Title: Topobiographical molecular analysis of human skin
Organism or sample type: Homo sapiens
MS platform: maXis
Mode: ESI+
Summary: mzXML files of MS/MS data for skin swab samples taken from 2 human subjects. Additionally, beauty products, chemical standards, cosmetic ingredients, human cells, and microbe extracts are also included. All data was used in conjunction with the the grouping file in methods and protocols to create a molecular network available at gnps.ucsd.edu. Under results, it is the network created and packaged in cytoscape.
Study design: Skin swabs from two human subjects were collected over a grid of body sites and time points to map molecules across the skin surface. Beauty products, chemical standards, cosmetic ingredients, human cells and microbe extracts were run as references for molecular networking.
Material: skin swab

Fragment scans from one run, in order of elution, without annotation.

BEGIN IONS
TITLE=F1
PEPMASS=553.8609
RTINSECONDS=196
133.087 377
164.085 189
177.108 265
179.069 210
210.144 175
221.144 175
243.124 314
327.200 210
349.182 224
375.195 189
393.206 349
434.766 189
437.220 210
438.226 245
481.260 189
483.261 175
500.799 258
544.821 203
545.317 999
545.814 594
546.327 370
546.813 210
END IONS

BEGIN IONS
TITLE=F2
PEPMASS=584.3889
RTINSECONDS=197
133.085 329
175.096 59
177.110 126
243.125 106
261.130 156
349.182 79
371.158 60
393.210 291
437.235 194
438.238 59
547.273 59
564.286 88
567.330 179
567.833 203
575.841 779
576.346 512
576.844 113
577.840 55
578.319 999
578.825 291
579.324 162
579.831 115
END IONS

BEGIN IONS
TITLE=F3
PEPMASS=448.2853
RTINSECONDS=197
133.086 350
177.112 125
188.103 60
210.116 62
219.121 58
221.138 59
241.136 89
254.145 112
265.164 68
417.233 58
428.261 134
436.774 323
437.239 187
437.281 140
437.776 151
439.253 999
439.754 420
440.256 139
445.284 59
445.789 116
446.249 72
446.297 69
END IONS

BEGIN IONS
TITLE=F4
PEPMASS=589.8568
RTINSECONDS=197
133.084 134
217.106 77
261.129 127
283.173 70
287.150 71
305.159 109
331.175 81
349.179 115
393.210 164
437.237 308
461.224 72
481.264 86
565.287 81
578.321 508
578.823 544
579.323 184
579.826 154
586.302 205
586.832 999
587.335 986
587.837 353
588.338 154
END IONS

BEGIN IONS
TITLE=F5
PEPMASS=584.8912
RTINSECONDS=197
133.085 253
137.056 85
177.111 85
217.106 101
261.130 88
305.160 135
349.184 206
393.211 197
437.236 218
459.216 75
481.264 100
525.291 133
565.279 80
567.332 135
575.844 999
576.344 499
576.846 207
577.353 96
578.321 769
578.825 522
579.324 270
579.830 104
END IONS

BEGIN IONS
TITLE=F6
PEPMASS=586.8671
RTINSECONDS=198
133.086 373
177.113 166
261.134 115
305.154 168
349.182 226
393.208 193
437.238 229
481.260 176
525.288 133
567.333 361
567.833 162
568.333 119
575.844 563
576.345 340
576.845 304
577.349 132
578.323 999
578.824 781
579.324 262
584.357 796
584.859 800
585.362 290
END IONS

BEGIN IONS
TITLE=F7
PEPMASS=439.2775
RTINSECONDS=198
133.086 905
144.077 261
155.101 181
166.089 253
177.111 583
178.112 152
188.105 304
195.118 134
199.129 257
210.113 224
221.137 427
232.129 239
243.152 290
261.132 224
265.165 261
276.156 304
428.261 800
428.762 326
429.269 286
429.768 195
436.776 999
437.275 854
END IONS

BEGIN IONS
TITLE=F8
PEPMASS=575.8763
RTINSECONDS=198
111.043 215
133.086 533
151.036 241
177.109 169
195.124 164
239.148 195
265.163 277
283.176 184
305.160 246
331.180 220
349.186 169
371.225 220
393.206 261
437.235 338
481.267 210
523.305 174
525.284 225
549.281 184
567.331 999
567.832 559
568.329 333
574.318 225
END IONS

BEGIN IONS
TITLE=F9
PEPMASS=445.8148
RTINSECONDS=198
133.085 142
155.097 115
177.112 117
199.127 63
232.130 90
254.141 124
317.723 67
327.202 70
331.182 70
404.259 63
428.258 257
428.758 122
434.758 97
435.770 63
436.776 999
437.234 248
437.273 490
437.735 146
437.779 124
439.252 569
439.756 236
440.254 79
END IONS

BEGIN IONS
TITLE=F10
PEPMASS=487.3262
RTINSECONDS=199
111.046 43
133.085 61
177.112 126
285.162 47
303.139 39
315.688 68
327.197 42
347.166 43
349.181 61
393.206 75
435.225 46
470.272 185
470.774 76
471.282 53
478.786 999
479.240 60
479.286 407
479.788 160
480.292 64
481.264 855
481.766 398
482.267 168
END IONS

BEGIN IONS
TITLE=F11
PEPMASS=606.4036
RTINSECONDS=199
111.043 78
113.059 91
133.085 455
155.071 105
177.111 115
199.097 128
239.149 82
261.129 123
305.156 230
349.182 151
393.211 200
437.234 164
481.263 211
589.345 132
590.347 104
597.857 999
598.361 598
598.864 201
599.357 95
600.333 669
600.837 405
601.333 218
END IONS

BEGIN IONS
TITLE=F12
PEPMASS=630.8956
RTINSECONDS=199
133.086 515
155.072 152
261.131 254
262.127 130
283.175 124
287.146 118
375.201 121
393.210 388
437.235 471
438.243 220
481.256 226
619.866 406
620.371 226
620.878 226
621.361 118
622.347 719
622.851 338
623.355 140
628.384 999
628.886 934
629.336 118
629.384 350
END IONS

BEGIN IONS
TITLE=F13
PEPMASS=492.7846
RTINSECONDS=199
132.099 97
133.087 89
232.133 92
252.126 173
265.164 81
283.169 100
287.146 144
318.163 125
318.669 146
343.198 95
347.158 97
349.186 135
391.197 89
436.224 119
481.262 588
481.764 666
482.267 325
483.266 152
489.776 999
490.277 907
490.777 303
491.278 252
END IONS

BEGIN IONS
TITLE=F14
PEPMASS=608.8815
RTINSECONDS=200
133.086 284
177.112 119
261.132 146
283.178 133
305.156 199
349.184 183
393.208 159
437.234 205
481.262 180
525.287 135
589.342 131
589.844 99
597.857 533
598.357 388
598.860 288
600.333 785
600.836 507
601.338 174
601.835 107
606.369 999
606.872 825
607.371 318
END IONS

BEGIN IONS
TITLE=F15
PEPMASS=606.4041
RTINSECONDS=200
133.085 526
155.068 180
177.112 195
195.124 109
217.103 224
261.129 122
305.157 317
349.185 209
393.209 307
394.211 175
437.234 419
438.239 131
481.263 244
525.288 185
589.345 181
589.841 187
597.856 999
598.358 821
598.861 202
600.335 931
600.836 665
601.333 273
END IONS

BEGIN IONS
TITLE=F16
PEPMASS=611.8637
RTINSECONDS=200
133.086 106
217.105 97
243.125 56
305.157 110
331.175 56
349.182 208
393.209 122
394.210 64
437.237 118
438.242 67
481.262 120
503.247 53
525.290 58
600.336 480
600.836 383
601.337 167
602.346 58
608.319 238
608.845 993
609.346 999
609.849 655
610.351 156
END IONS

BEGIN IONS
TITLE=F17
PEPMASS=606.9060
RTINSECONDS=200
133.086 267
217.106 107
243.122 71
261.132 147
287.149 98
305.159 202
349.182 233
393.210 280
437.237 319
438.237 76
481.261 202
525.288 118
586.306 74
589.342 193
589.843 74
597.856 999
598.357 486
598.861 255
600.333 888
600.835 484
601.338 114
601.841 94
END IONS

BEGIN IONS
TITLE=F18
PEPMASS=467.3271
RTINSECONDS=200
133.084 290
166.093 76
177.111 134
188.099 92
196.088 65
210.112 69
221.135 136
265.166 103
276.155 76
439.257 75
450.274 232
451.278 107
456.769 79
458.786 999
459.250 89
459.289 516
459.749 120
459.792 72
461.264 769
461.768 288
462.268 78
465.792 106
END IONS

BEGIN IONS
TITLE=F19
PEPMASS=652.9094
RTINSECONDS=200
133.085 304
177.110 90
181.086 97
243.119 97
261.126 159
305.158 271
337.103 195
349.183 273
393.211 164
437.238 190
481.261 161
633.870 121
641.884 733
642.381 365
642.885 112
644.358 384
644.863 391
645.360 102
650.395 999
650.839 104
650.895 781
651.396 558
END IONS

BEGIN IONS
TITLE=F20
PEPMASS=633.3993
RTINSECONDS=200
133.085 233
177.111 95
217.106 57
239.152 60
261.131 71
305.159 73
327.200 79
349.179 58
375.200 46
393.208 47
437.230 91
507.268 49
608.320 55
611.354 52
622.348 529
622.850 266
623.349 109
623.853 68
630.329 272
630.859 999
631.359 741
631.862 295
END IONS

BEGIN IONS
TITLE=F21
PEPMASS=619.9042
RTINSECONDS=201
91.045 120
99.043 139
111.045 118
113.061 120
133.086 668
177.113 254
195.123 182
217.106 280
250.141 104
261.131 136
305.156 163
349.186 155
393.207 246
437.234 305
481.259 120
503.244 115
525.287 107
608.318 107
611.358 999
611.857 502
612.358 232
618.320 104
END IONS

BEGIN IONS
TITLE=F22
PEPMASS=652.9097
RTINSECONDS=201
133.085 188
155.067 105
177.112 116
217.107 126
239.145 93
349.185 161
393.210 201
437.235 242
438.239 128
481.260 240
525.290 163
622.343 108
633.873 99
641.882 269
642.387 165
642.873 134
644.359 321
644.865 157
645.369 149
650.395 999
650.898 602
651.394 440
END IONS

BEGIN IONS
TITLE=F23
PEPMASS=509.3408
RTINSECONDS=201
99.045 91
109.064 82
133.085 283
177.112 115
195.123 73
199.093 68
241.136 86
296.150 116
340.180 70
347.143 63
362.186 79
393.202 64
435.220 63
492.285 174
493.286 63
500.799 999
501.299 550
501.805 234
502.294 84
503.276 525
503.779 294
504.285 131
END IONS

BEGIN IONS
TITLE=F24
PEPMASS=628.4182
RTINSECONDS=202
113.059 125
133.085 726
177.113 175
239.148 321
261.131 393
305.156 312
349.184 226
350.190 169
393.211 348
437.235 488
481.262 370
525.286 237
569.319 129
611.353 249
611.848 192
619.869 999
620.367 986
620.871 355
621.373 207
622.346 870
622.846 551
623.354 285
END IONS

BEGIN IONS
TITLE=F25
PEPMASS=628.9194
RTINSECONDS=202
133.087 583
177.110 159
217.104 193
261.131 173
287.146 133
305.155 249
331.173 103
349.184 233
393.209 369
437.237 350
438.241 111
481.263 276
525.288 190
613.342 127
619.869 920
620.373 400
620.868 202
621.375 128
622.346 999
622.849 518
623.349 180
623.852 112
END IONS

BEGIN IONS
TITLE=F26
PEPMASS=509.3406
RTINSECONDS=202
136.074 155
142.055 174
192.152 155
200.194 148
221.140 161
283.172 219
285.160 148
287.151 148
437.230 161
447.855 148
481.270 174
481.758 148
482.985 148
489.280 193
492.283 380
500.795 999
500.923 155
501.299 393
503.277 632
503.778 393
504.287 206
507.746 161
END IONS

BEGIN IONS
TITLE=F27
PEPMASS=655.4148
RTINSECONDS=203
133.086 206
217.104 60
239.147 62
261.132 94
283.175 57
287.148 53
305.153 85
331.174 67
349.185 83
375.200 87
393.213 64
419.224 61
437.235 122
481.261 64
551.310 55
644.361 572
644.860 235
645.360 105
652.343 264
652.872 999
653.375 894
653.876 490
END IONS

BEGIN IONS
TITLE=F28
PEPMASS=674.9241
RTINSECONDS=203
131.071 79
133.086 218
175.095 83
177.112 213
243.122 111
283.175 80
349.181 96
393.209 188
437.233 226
438.238 105
481.260 89
525.282 85
663.896 402
664.399 241
664.898 99
665.401 132
666.368 197
666.874 124
667.379 167
672.411 999
672.912 872
673.408 430
END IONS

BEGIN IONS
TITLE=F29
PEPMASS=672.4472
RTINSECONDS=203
111.044 201
133.085 999
155.072 237
175.101 263
177.117 419
217.104 210
261.130 290
283.183 210
287.152 272
305.158 339
349.191 321
419.222 187
437.238 375
481.260 348
525.285 317
569.312 268
663.894 830
664.393 598
664.902 299
666.373 683
666.879 214
670.821 366
END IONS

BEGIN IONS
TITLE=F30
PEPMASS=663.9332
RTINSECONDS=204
133.085 672
137.057 509
177.113 615
261.133 317
349.183 605
393.202 288
525.297 307
541.258 365
613.346 336
633.839 374
652.349 461
654.354 336
655.376 691
655.885 355
656.381 317
660.327 922
660.849 999
661.264 327
661.356 970
661.864 979
662.321 528
662.371 384
END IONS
